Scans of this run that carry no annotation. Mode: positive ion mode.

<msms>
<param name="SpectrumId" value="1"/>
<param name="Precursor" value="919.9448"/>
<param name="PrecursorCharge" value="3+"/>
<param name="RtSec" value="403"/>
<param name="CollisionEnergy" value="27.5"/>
<Mz>189.3096 191.8350 193.3862 194.7133 195.1232 211.7707 283.2645 284.2664 309.2794 310.2837 473.5733 506.2257 1688.8112 1788.6042</Mz>
<y>64 79 74 71 77 69 592 115 999 210 111 85 146 122</y>
</msms>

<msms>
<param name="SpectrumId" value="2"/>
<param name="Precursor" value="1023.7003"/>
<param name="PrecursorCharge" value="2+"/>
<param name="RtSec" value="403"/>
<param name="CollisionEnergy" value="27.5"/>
<Mz>151.1499 153.8446 155.0706 177.1127 181.9141 190.0336 221.1416 283.1759 289.2519 301.3369 302.0964 307.2639 307.2972 308.2676 309.2798 310.2832 333.2793 666.5390 735.5969 1601.6178</Mz>
<y>14 16 25 74 16 25 17 27 28 20 18 336 27 58 999 173 29 23 25 32</y>
</msms>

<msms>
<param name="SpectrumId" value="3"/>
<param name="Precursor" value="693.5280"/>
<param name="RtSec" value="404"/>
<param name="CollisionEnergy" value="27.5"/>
<Mz>76.9198 77.0586 89.0602 91.9495 145.1018 349.8889 364.3141 409.2582 693.5291</Mz>
<y>49 83 76 182 57 52 53 121 999</y>
</msms>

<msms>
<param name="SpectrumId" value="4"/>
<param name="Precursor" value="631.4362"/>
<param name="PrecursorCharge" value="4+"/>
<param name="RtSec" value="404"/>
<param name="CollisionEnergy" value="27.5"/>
<Mz>309.2814 486.9506 723.7390 802.3481 1808.5686</Mz>
<y>992 855 881 869 999</y>
</msms>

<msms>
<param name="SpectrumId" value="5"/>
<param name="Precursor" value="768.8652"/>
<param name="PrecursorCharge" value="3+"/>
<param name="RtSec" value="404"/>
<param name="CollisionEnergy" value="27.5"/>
<Mz>177.1127 184.0735 264.7575 272.3421 283.2645 284.2672 302.6766 309.2802 310.2841 380.3592 380.9971 442.7653 667.9548 786.9269 845.7002</Mz>
<y>148 259 77 91 999 189 93 794 237 78 111 91 100 120 112</y>
</msms>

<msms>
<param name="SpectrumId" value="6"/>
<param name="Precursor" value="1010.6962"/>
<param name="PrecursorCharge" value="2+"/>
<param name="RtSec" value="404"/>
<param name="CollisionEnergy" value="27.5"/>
<Mz>154.1169 171.4117 212.7141 256.3418 283.2649 297.0601 309.2808 310.2827 494.9409 586.3951 866.9697 952.0406 1225.6945 1228.2479 1271.4139 1512.4481 1747.8251 1982.8464</Mz>
<y>130 127 143 149 681 166 999 177 222 196 264 220 276 215 226 249 270 224</y>
</msms>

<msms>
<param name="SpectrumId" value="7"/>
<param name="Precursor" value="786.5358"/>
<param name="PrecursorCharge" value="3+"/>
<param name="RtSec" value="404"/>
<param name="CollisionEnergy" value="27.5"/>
<Mz>177.1123 184.0741 185.1229 188.6254 230.7438 238.7051 309.2792 310.2827 505.2351 954.7930 1039.6294 1831.4600</Mz>
<y>83 739 53 52 58 63 999 119 129 79 78 113</y>
</msms>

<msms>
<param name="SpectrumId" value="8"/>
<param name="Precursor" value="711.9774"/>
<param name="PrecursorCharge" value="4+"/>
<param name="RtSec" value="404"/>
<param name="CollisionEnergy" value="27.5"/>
<Mz>253.3308 260.9496 286.9251 307.2644 309.2794 310.2822 361.9705 366.9759 575.9636 662.3101 743.1768 1469.8795 1503.4773</Mz>
<y>52 64 74 382 999 75 59 64 75 73 80 84 91</y>
</msms>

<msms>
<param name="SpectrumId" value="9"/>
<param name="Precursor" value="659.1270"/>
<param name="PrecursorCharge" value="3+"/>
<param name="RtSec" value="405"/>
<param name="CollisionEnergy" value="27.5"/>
<Mz>143.7692 149.0005 178.7989 307.2608 309.2785 326.6099 694.9269</Mz>
<y>413 424 436 654 999 562 701</y>
</msms>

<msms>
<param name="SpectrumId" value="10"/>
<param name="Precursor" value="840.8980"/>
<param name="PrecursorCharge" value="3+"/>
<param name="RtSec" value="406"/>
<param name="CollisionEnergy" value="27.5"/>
<Mz>175.0962 177.1125 194.4501 195.1236 198.2734 211.9011 225.1130 243.1226 265.2520 283.1777 283.2645 287.1485 309.2513 309.2797 310.2836 311.2919 327.2041 463.2556 573.2987 741.3104</Mz>
<y>21 58 13 17 17 14 15 16 20 30 52 20 11 999 161 39 27 17 18 23</y>
</msms>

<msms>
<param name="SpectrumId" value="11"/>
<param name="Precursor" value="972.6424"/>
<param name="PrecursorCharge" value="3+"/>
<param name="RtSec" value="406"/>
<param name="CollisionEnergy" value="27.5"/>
<Mz>206.7738 262.7783 283.2667 307.2651 309.2796 310.2824 311.2961 315.6832 318.7413 327.2035 348.3545 371.9043 475.7729 529.3812 752.8712 824.8770 1049.2396</Mz>
<y>25 27 36 38 999 163 65 29 32 40 30 34 42 40 43 41 41</y>
</msms>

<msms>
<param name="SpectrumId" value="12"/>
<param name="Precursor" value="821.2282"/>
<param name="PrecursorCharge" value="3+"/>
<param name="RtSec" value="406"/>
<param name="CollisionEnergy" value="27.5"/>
<Mz>175.0967 177.1127 184.0733 239.1490 265.2525 283.1762 309.2798 310.2832 327.2035 353.3069 638.4881</Mz>
<y>12 45 13 10 14 15 999 174 11 13 13</y>
</msms>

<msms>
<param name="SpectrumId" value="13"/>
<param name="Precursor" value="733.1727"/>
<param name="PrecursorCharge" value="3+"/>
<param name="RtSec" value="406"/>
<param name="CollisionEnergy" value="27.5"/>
<Mz>163.3161 177.1116 184.0735 196.2160 265.2542 283.1772 283.2649 307.2629 308.2683 309.2794 310.2830 338.6815 398.6725 465.7019 486.5809 630.9407 665.4565 834.4299 1433.5181 1940.1620 2123.2419 2141.7771</Mz>
<y>28 81 136 31 54 38 63 194 62 999 228 36 46 48 41 41 72 48 63 70 59 78</y>
</msms>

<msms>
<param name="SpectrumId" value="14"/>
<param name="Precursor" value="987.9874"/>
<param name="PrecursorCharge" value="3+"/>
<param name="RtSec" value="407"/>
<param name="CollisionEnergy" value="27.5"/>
<Mz>241.9182 299.4969 309.2796 310.2827 311.2954</Mz>
<y>58 68 999 206 87</y>
</msms>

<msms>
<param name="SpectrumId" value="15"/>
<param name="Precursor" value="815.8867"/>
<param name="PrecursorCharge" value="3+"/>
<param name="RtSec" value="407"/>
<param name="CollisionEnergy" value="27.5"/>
<Mz>177.1128 184.0732 228.3037 248.5462 309.2796 310.2835 346.4221 461.2094 519.5032 673.8955 1338.4521 1452.4127 1778.9683 2079.0256 2090.2964</Mz>
<y>26 97 22 23 999 156 25 39 29 30 33 37 40 32 33</y>
</msms>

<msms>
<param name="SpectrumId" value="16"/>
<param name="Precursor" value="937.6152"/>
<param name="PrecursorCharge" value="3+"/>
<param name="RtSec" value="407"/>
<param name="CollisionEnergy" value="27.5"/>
<Mz>220.7889 235.3760 244.9269 283.2627 309.2797 310.2834 311.2946 330.8097 428.2686 528.1743 639.4461</Mz>
<y>47 50 49 79 999 238 104 52 61 65 63</y>
</msms>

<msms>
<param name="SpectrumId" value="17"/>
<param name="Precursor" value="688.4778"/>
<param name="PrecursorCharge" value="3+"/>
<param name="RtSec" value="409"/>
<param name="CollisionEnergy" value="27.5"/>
<Mz>160.8382 163.1517 177.1127 184.0741 204.6113 274.2393 307.2637 309.2794 310.2838 620.4327</Mz>
<y>32 33 76 62 42 47 244 999 130 97</y>
</msms>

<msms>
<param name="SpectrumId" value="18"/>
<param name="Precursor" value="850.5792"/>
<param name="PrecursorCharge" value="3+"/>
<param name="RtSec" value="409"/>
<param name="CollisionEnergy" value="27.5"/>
<Mz>175.0973 177.1122 184.0739 221.1398 245.2100 273.6503 280.8044 283.1754 309.2797 310.2833 311.2860 353.3050 361.9449 396.1211 400.7400 430.6624 607.6169 667.4676 681.3071 1258.3191 2173.0581</Mz>
<y>13 65 105 18 13 17 14 15 999 188 20 17 15 20 17 17 19 38 19 25 25</y>
</msms>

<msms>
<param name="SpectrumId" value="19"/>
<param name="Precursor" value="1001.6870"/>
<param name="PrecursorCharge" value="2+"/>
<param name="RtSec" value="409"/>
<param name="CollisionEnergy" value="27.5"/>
<Mz>175.0972 177.1124 178.1159 245.7087 283.1772 287.9608 289.2537 307.2641 308.2687 309.2796 310.2828 311.2980 351.2918 375.2034 419.2303 597.7197 618.7624 642.9265 655.3539 685.9139 878.6805 1689.6588</Mz>
<y>22 70 15 16 23 16 33 376 54 999 184 18 19 20 18 17 16 18 20 19 23 23</y>
</msms>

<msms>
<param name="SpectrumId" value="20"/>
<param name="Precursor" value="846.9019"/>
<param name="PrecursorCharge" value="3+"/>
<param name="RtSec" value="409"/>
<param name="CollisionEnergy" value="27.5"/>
<Mz>177.1129 184.0732 207.6424 239.1507 265.5492 283.2646 283.5171 304.7544 309.2803 310.2823 315.7264 331.1436 348.5343 409.6918 663.4969 787.4835 902.8914 1215.6085 1722.1559 1769.5411 1782.4606 2159.4412</Mz>
<y>93 133 72 89 88 640 97 116 999 234 101 92 99 81 180 110 111 110 159 129 135 151</y>
</msms>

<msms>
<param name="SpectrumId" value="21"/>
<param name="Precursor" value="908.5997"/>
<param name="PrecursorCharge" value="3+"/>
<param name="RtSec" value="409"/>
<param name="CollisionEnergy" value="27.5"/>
<Mz>201.8226 243.3923 268.4077 276.1228 309.2798 310.2829 458.3663 474.0262 643.4708 838.5788 1077.6569 1528.1038 2206.5464</Mz>
<y>38 36 33 33 999 188 39 52 69 46 61 58 60</y>
</msms>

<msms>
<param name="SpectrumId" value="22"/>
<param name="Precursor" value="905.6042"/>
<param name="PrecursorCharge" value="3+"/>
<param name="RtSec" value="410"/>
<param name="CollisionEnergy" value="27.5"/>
<Mz>204.2396 283.2635 309.2792 310.2831 501.8267 692.8365 1985.5239 2232.1509</Mz>
<y>85 439 999 134 141 142 165 201</y>
</msms>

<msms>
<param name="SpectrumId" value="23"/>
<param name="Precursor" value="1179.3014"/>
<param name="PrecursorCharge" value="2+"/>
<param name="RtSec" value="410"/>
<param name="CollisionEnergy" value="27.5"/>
<Mz>285.6443 292.8035 309.2802 462.4077 466.5256 473.2267 648.6876 983.0662 1150.7081 2140.0452 2335.7339</Mz>
<y>130 135 999 168 166 170 182 168 196 209 217</y>
</msms>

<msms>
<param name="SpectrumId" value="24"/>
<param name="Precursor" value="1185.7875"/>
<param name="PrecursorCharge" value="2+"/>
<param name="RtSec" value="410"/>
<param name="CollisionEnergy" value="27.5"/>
<Mz>181.9902 187.9776 199.0952 257.4664 309.2796 520.1884 736.9252 2134.4897</Mz>
<y>151 138 158 164 999 199 224 286</y>
</msms>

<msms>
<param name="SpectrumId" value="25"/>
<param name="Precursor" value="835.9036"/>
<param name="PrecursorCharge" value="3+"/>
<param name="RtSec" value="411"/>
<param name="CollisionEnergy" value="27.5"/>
<Mz>175.0980 177.1131 184.0740 221.1399 265.2523 283.1772 283.2640 309.2796 309.3318 310.2828 311.2873 327.2017 353.3083 364.2393 415.2526 551.3087 562.7781 577.3918 775.4056</Mz>
<y>12 52 11 11 11 26 12 999 14 192 11 11 12 11 12 12 11 11 11</y>
</msms>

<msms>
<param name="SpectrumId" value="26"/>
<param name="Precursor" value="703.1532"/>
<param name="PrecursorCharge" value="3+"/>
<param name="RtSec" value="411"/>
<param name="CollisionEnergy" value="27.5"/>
<Mz>151.7713 177.1130 184.0735 283.9772 307.2639 309.2803 310.2823 362.7038 659.0120 667.8262 679.2117 721.5630 1094.2220</Mz>
<y>59 118 95 66 364 999 118 75 96 80 113 85 97</y>
</msms>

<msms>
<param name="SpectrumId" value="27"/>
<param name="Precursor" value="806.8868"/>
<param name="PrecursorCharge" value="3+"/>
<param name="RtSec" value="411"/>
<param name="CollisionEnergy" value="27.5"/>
<Mz>175.0962 177.1128 184.0739 185.0776 186.0791 265.2529 283.1768 309.2797 310.2831 327.2014 353.3059 371.2289 415.2555</Mz>
<y>12 53 310 62 17 15 12 999 178 15 13 12 11</y>
</msms>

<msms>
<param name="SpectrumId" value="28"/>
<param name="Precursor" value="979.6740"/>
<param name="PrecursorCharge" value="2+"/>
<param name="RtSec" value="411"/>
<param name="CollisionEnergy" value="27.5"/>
<Mz>137.0599 137.1323 155.0702 163.1480 177.1125 221.1399 277.7773 283.1775 307.2644 308.2675 309.2795 310.2827 312.1200 351.2872 375.2017 419.2299 483.5721 593.6272 853.7838 912.4907 931.6338 1930.9167</Mz>
<y>24 17 31 19 93 19 19 20 277 53 999 192 21 20 22 26 18 17 18 22 21 24</y>
</msms>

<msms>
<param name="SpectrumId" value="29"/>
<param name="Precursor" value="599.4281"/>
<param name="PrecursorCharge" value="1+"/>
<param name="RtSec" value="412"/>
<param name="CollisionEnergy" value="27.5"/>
<Mz>58.9915 60.8997 91.9537 105.9371 599.4301</Mz>
<y>52 50 183 65 999</y>
</msms>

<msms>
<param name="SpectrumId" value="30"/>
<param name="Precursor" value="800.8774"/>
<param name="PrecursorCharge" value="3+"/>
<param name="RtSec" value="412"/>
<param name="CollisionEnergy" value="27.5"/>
<Mz>177.1125 184.0741 185.0773 188.6271 233.2588 241.3244 283.1753 292.4445 309.2796 310.2816 311.2945 312.2991 382.2802 507.2898 617.4541 618.4609 741.4521 742.4547 1718.8333</Mz>
<y>38 364 21 16 14 17 24 17 999 148 44 20 18 23 121 112 57 55 27</y>
</msms>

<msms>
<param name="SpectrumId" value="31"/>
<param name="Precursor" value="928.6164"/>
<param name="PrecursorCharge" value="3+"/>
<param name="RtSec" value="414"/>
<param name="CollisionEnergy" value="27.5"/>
<Mz>195.1241 239.1483 250.1227 283.1772 309.2795 310.2829 311.2929 315.6129 327.2044 331.1754 353.4107 709.5815</Mz>
<y>24 26 19 25 999 183 41 21 32 24 23 29</y>
</msms>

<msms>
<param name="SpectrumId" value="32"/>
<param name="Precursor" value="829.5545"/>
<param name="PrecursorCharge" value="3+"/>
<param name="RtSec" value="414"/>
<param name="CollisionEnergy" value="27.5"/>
<Mz>177.1122 178.3501 180.2629 184.0739 185.0768 266.3997 309.2807 310.2838 348.3742 465.2494 643.4313 798.1400 829.5652 860.0918 2049.6714 2372.1375</Mz>
<y>114 59 56 999 93 64 690 242 71 84 82 89 101 91 117 106</y>
</msms>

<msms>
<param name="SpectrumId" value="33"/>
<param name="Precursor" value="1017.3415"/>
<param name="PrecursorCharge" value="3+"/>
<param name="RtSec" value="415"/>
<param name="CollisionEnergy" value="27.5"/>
<Mz>222.2465 242.8950 309.2802 310.2816 311.2965 326.2176 598.3311 635.0251 1323.0778 1911.1484 1929.6704 2561.1479</Mz>
<y>122 102 999 167 301 123 154 167 208 205 201 211</y>
</msms>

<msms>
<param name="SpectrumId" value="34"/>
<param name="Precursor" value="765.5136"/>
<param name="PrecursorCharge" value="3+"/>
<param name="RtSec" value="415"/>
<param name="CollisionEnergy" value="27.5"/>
<Mz>184.0730 309.2792 310.7881 514.4615 638.4532 697.5286 839.3895 1354.6161 1658.8021 2008.2903 2183.2095</Mz>
<y>83 221 63 498 999 562 74 106 121 99 104</y>
</msms>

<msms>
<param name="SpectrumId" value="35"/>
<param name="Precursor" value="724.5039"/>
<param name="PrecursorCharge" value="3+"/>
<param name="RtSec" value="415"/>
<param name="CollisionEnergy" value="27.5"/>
<Mz>161.8274 228.7628 248.7689 278.4060 283.2645 284.2664 309.2798 310.2829 555.7385 559.2867 603.5361 636.2084 650.3027 685.1304 986.2881 2054.4312</Mz>
<y>85 113 113 118 999 159 825 180 158 138 160 159 150 146 179 186</y>
</msms>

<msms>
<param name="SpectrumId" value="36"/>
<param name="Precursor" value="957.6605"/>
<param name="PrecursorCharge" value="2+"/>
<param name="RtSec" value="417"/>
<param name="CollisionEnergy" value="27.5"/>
<Mz>133.0863 135.1169 137.0596 151.1485 155.0701 175.0959 177.1129 227.6486 269.3575 283.1758 287.1504 307.2639 308.0658 308.2675 309.2796 310.2827 333.2794 438.4403</Mz>
<y>255 19 18 14 28 17 91 16 16 15 16 285 15 46 999 138 22 17</y>
</msms>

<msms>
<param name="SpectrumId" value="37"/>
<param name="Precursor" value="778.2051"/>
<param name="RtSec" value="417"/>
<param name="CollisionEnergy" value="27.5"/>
<Mz>55.0547 67.0547 69.0702 73.0287 81.0702 83.0859 86.0968 87.0443 89.0600 91.9498 95.0859 97.1014 104.1075 109.1016 125.0001 133.0863 134.0899 177.1124 184.0740 309.2796 310.2832 311.2841</Mz>
<y>13 13 23 15 20 18 45 50 162 12 19 11 12 11 17 96 12 13 999 239 102 14</y>
</msms>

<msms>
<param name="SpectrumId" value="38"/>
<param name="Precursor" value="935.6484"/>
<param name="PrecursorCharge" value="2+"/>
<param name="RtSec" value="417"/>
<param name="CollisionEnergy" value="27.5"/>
<Mz>130.1610 133.0862 137.0595 140.4455 155.0699 164.3745 177.1121 193.3722 228.0854 243.2366 283.2630 307.2638 308.2683 309.2795 310.2836 576.9997 943.0488</Mz>
<y>26 250 36 39 41 28 85 33 35 44 55 314 54 999 192 44 49</y>
</msms>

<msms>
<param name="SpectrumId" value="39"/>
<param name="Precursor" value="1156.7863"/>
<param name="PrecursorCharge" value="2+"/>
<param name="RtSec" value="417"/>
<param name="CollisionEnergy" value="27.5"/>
<Mz>162.2448 177.1118 229.0112 261.2976 309.2791 310.2849 332.2772 417.3918 418.4118 901.8682</Mz>
<y>32 39 41 42 999 141 41 54 39 52</y>
</msms>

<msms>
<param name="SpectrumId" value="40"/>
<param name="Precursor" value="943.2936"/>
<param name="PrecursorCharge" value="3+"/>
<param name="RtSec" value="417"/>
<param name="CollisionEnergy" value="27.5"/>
<Mz>197.0197 212.8501 249.5600 296.7969 299.0232 309.2794 310.2831 311.2939 326.9511 526.0081</Mz>
<y>48 50 66 73 64 999 124 120 71 72</y>
</msms>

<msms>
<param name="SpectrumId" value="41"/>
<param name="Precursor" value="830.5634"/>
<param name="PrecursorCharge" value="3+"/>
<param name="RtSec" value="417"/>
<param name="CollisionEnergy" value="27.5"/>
<Mz>184.0740 185.0766 207.9990 309.2792 310.2837 311.2924 661.3799 759.2395 779.3336 1252.0297 1360.7993 1519.7863 1539.3398 1736.7323 1808.9468 2063.1365</Mz>
<y>999 50 61 444 136 45 50 51 51 52 79 63 52 55 52 77</y>
</msms>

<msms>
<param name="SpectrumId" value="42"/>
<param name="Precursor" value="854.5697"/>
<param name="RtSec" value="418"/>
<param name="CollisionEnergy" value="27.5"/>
<Mz>86.0968 87.0443 89.0600 91.9488 91.9550 115.0691 121.1396 125.0003 131.1069 133.0865 134.9146 156.9008 184.0740 193.0932 213.0060 309.2785 389.9293 443.0401 549.1155 584.9001</Mz>
<y>61 14 42 54 32 16 15 20 18 32 14 13 999 15 15 51 16 13 17 15</y>
</msms>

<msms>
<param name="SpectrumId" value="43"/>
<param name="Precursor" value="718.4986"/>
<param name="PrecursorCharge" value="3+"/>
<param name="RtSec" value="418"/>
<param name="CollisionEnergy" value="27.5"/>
<Mz>169.6542 177.1128 184.0739 185.0776 203.9875 283.2649 307.2653 309.2795 309.3144 310.2854 356.4031 467.9791 1503.0364</Mz>
<y>26 74 217 31 25 88 116 999 43 149 38 42 50</y>
</msms>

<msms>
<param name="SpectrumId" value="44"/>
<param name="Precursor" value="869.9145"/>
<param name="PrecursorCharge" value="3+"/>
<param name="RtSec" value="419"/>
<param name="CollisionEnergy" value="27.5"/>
<Mz>219.1239 225.1114 239.1493 265.2537 283.1754 287.1510 288.1527 307.2637 309.2797 310.2830 311.2940 327.2021 415.2619 496.6635 566.7461 597.4898 619.4716 689.0457 743.4669 802.5382 1254.3420 1433.7981</Mz>
<y>16 17 31 16 34 23 18 25 999 124 19 24 16 21 21 72 494 19 317 468 21 23</y>
</msms>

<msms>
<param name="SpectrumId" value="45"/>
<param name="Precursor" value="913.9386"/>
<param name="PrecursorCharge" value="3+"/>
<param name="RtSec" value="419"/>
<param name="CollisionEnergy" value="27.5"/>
<Mz>243.1234 283.1760 307.2642 309.2796 310.2825 311.2934 352.4929 386.0407 532.6964 619.4727 779.0176</Mz>
<y>25 25 96 999 201 69 23 29 25 57 29</y>
</msms>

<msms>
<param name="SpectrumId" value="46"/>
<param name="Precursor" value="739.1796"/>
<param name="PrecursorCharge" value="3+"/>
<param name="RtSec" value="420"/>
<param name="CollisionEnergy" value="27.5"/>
<Mz>155.0693 175.0970 177.1126 181.9290 183.1733 206.5397 283.2639 284.2677 309.2795 309.3152 310.2829 350.7286 365.1188 556.4739 680.4680 2017.2246</Mz>
<y>19 23 68 22 21 20 999 179 741 43 130 23 26 73 37 36</y>
</msms>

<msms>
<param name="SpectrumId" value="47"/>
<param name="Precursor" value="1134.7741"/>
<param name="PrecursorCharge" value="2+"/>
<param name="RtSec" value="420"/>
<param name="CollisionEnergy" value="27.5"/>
<Mz>161.6377 177.1122 192.2546 309.2795 310.2830 384.0804 470.4719 511.0699 1211.6722</Mz>
<y>22 48 21 999 173 31 41 31 36</y>
</msms>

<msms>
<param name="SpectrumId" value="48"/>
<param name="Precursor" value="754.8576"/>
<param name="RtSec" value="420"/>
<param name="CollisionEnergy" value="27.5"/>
<Mz>86.0967 87.0443 89.0600 91.9477 91.9539 125.0004 133.0865 184.0739 283.2638 284.2676 309.2794 310.2823</Mz>
<y>44 17 74 12 18 10 41 999 72 23 52 19</y>
</msms>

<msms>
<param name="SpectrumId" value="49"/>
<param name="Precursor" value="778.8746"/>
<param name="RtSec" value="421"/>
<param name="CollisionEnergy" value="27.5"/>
<Mz>60.0811 86.0967 87.0443 89.0600 91.9533 124.9998 133.0865 184.0740 309.2799 310.2828</Mz>
<y>11 41 13 60 10 19 27 999 68 35</y>
</msms>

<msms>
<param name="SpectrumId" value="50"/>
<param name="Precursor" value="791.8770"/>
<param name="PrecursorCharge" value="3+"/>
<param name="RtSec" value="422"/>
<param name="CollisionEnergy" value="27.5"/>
<Mz>175.0966 177.1125 184.0739 221.1391 265.2533 283.1756 309.2796 310.2831 311.2874 327.2025 353.3084 371.2307 415.2548 463.2520</Mz>
<y>12 50 55 11 18 11 999 182 13 16 15 11 11 10</y>
</msms>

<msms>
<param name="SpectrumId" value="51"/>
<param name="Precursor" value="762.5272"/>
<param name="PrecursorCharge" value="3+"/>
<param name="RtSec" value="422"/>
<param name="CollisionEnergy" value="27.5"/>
<Mz>175.0977 177.1126 221.1386 239.1490 265.2526 283.1748 309.2797 310.2829 327.2013 353.3063 371.2299 463.2552</Mz>
<y>14 56 12 13 21 16 999 183 13 11 11 11</y>
</msms>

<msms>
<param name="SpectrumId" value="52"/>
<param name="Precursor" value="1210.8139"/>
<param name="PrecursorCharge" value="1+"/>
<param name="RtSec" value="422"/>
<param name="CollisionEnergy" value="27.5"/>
<Mz>91.9504 203.1071 217.1596 219.1749 259.1699 415.1766 471.2362 527.3033 563.2249 673.3382 675.3480 731.4125</Mz>
<y>26 67 19 27 999 35 22 15 10 12 11 14</y>
</msms>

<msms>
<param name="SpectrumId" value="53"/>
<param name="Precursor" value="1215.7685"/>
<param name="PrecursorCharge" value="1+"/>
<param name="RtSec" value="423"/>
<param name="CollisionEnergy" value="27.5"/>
<Mz>91.9469 91.9530 135.0868 219.1753 401.6505 427.2435 703.4204 748.4719 937.5713 1215.7721</Mz>
<y>20 70 58 17 15 22 29 14 33 999</y>
</msms>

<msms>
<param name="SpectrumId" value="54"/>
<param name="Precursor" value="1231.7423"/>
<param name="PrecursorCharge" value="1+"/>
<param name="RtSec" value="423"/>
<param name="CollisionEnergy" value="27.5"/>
<Mz>91.9493 105.1107 136.8616 152.0144 309.2791 1231.7498</Mz>
<y>173 50 50 48 95 999</y>
</msms>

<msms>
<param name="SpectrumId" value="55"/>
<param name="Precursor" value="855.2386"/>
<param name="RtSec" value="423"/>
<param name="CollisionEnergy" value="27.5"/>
<Mz>60.0811 86.0966 89.0599 125.0002 184.0740 185.0775 309.2797</Mz>
<y>10 51 12 18 999 51 21</y>
</msms>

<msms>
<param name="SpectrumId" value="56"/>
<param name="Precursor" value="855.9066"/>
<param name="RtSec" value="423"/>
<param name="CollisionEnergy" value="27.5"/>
<Mz>60.0812 86.0966 89.0599 125.0001 133.0864 184.0739 185.0775 309.2793</Mz>
<y>12 49 24 21 15 999 111 26</y>
</msms>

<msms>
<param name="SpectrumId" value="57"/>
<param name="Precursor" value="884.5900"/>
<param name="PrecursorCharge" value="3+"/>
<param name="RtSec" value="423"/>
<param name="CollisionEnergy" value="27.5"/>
<Mz>232.4769 298.1956 309.2795 310.2834 311.2920 327.2026 331.1745 382.1185 404.0689 644.4814 1212.4362 2318.1074</Mz>
<y>31 28 999 191 67 35 31 34 34 48 43 54</y>
</msms>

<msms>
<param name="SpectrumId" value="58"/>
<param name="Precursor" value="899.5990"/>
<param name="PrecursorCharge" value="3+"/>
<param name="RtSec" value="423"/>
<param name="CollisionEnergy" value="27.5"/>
<Mz>211.4106 272.9518 297.0948 309.2798 310.2835 310.7603 313.9056 326.9067 416.3828 464.4781 500.5912 552.7102 719.0422 1500.5581</Mz>
<y>35 35 37 999 148 41 42 41 43 42 47 48 52 56</y>
</msms>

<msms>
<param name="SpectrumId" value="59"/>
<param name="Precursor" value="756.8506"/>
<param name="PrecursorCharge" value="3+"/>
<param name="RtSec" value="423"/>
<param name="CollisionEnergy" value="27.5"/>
<Mz>175.0966 177.1131 184.0740 185.0773 221.1391 243.1212 265.2544 283.1780 309.2796 310.2827 311.2899 371.2273 933.2340 1485.5546</Mz>
<y>13 46 71 19 12 10 18 11 999 157 11 11 11 12</y>
</msms>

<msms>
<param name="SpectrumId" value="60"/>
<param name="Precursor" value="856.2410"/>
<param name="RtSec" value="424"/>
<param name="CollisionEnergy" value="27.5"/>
<Mz>60.0812 86.0967 87.0442 89.0599 125.0001 133.0863 184.0739 185.0774 186.0788 309.2792 310.2824</Mz>
<y>11 56 15 38 16 20 999 152 27 40 10</y>
</msms>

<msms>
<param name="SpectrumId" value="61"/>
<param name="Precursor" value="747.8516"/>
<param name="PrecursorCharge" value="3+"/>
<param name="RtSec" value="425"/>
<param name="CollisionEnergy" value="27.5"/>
<Mz>155.0700 175.0970 177.1128 184.0737 265.2538 283.1753 283.2634 309.2797 310.2830 327.2021 353.3060</Mz>
<y>11 15 53 36 20 18 28 999 203 12 15</y>
</msms>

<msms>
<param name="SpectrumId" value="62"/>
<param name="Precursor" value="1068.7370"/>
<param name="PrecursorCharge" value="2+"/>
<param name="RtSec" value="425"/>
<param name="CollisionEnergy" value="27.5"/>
<Mz>148.7661 154.3550 177.1123 184.0735 283.2632 294.6908 309.2797 310.2840 461.0271 1774.4536</Mz>
<y>26 27 56 82 31 37 999 182 41 58</y>
</msms>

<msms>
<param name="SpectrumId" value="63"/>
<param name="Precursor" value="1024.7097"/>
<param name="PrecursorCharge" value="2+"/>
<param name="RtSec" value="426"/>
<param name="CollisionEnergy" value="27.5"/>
<Mz>177.1130 215.1544 229.4123 256.2047 307.2654 309.2795 309.3143 310.2833 325.6997 1096.9471</Mz>
<y>76 23 31 39 51 999 47 95 30 44</y>
</msms>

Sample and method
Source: Mus musculus
Instrument: Thermo Q Exactive Orbitrap
Medium: control diet
Material: blood plasma
Treatment: vehicle
Sample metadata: sample source: Plasma; chromatography: Reversed phase; Thermo Acclaim C30 (150 x 2.1mm,3um); diet: ctrl
Project: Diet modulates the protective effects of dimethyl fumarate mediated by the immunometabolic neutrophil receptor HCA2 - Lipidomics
